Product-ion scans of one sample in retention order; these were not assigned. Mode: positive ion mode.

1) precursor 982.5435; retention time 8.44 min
86.0972	21
91.9312	5
125.0002	13
184.0736	100
185.0774	6
259.1687	4
982.5442	13

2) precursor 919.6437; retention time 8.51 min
86.0971	25
91.9324	7
125.0003	13
184.0738	100
185.0764	9

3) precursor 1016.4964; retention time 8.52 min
86.0972	27
125.0003	13
184.0737	100
198.0895	7
203.1068	8
259.1691	38
260.1743	9
1016.4960	29

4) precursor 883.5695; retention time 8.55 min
86.0971	23
125.0002	12
184.0737	100
185.0771	7

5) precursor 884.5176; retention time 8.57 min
86.0972	22
125.0004	12
184.0738	100
185.0771	6
884.5118	10

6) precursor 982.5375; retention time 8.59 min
86.0972	26
125.0002	12
184.0737	100
185.0769	5
946.5395	5
982.5397	8

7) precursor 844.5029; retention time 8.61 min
86.0972	19
91.9303	8
125.0002	14
184.0738	100
844.5088	14

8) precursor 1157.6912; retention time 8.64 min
91.9325	2
184.0748	2
219.1741	18
404.0086	2
849.0966	2
1014.1083	2
1129.6870	11
1130.7020	6
1142.6924	2
1157.6923	100

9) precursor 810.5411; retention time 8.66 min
86.0972	18
91.9308	19
125.0002	8
184.0739	100
810.5391	10

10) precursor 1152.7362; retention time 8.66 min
91.9310	22
163.0392	40
203.1074	23
219.1019	50
219.1748	10
259.1694	100
260.1736	10
967.5084	4
1152.7224	15

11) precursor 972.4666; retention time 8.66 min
86.0972	27
125.0005	12
184.0739	100
185.0771	5
972.4546	12

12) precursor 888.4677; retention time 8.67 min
86.0970	21
91.9309	13
125.0000	11
184.0736	100
185.0773	7

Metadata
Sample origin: Homo sapiens
Mass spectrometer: Q-Exactive
Preparation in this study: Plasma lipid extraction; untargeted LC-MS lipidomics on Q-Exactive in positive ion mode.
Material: plasma
Method: positive mode LC-MS, Q-Exactive
Clinical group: normal control
Data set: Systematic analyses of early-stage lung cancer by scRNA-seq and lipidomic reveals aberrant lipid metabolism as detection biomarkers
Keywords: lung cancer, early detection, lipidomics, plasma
